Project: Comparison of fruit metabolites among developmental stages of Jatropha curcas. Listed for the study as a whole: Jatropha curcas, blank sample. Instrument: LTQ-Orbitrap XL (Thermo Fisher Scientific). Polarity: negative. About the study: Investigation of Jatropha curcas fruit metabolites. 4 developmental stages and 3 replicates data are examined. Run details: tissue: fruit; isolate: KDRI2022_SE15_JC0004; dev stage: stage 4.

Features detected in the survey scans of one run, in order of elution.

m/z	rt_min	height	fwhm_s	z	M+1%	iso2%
368.799	5.69	7.2e5	7	-	-	-
246.882	5.72	1.1e6	7	-	-	-
162.920	5.75	4.0e6	9	1	2	30
108.902	5.75	1.9e6	9	-	-	-
110.899	5.75	1.2e6	9	-	-	-
364.804	5.75	1.2e6	7	-	-	-
366.801	5.75	1.0e6	5	-	-	-
236.853	5.75	1.0e6	7	-	-	-
728.743	5.78	2.1e6	7	1	11	27
126.944	5.78	1.9e6	5	-	-	-
290.871	5.78	1.8e6	7	-	-	-
418.822	5.78	1.5e6	7	-	-	-
288.965	5.78	1.1e6	7	1	5	63
416.916	5.78	9.1e5	7	-	-	-
420.820	5.78	7.8e5	7	-	-	-
546.773	5.78	7.3e5	7	-	-	-
216.939	5.81	1.7e7	12	1	4	7
344.890	5.81	7.6e6	9	1	5	14
472.841	5.81	6.8e6	7	1	7	19
600.792	5.81	2.9e6	7	1	11	24
178.983	5.81	1.8e6	5	1	5	-
132.030	5.81	1.3e6	9	-	-	-
442.866	5.84	1.4e6	9	1	4	12
224.921	5.84	9.3e5	12	-	-	-
480.822	5.84	8.3e5	9	-	-	-
186.965	5.87	9.7e6	9	1	2	1
314.916	5.87	1.2e6	9	-	-	-
362.049	5.90	1.5e6	7	-	-	-
336.981	5.90	1.3e6	7	-	-	-
359.083	5.90	1.1e6	7	1	10	-
209.030	5.92	1.2e7	10	1	6	1
272.054	5.92	1.5e6	7	1	6	-
329.072	5.92	7.9e5	8	-	-	-
398.098	5.95	8.9e5	6	-	-	-
282.083	5.95	7.7e5	8	1	8	-
215.033	5.98	4.3e7	11	1	6	31
165.040	5.98	4.9e6	5	-	-	-
277.033	5.98	4.6e6	19	1	6	2
179.056	5.98	4.4e6	5	-	-	-
146.046	5.98	4.2e6	5	1	5	-
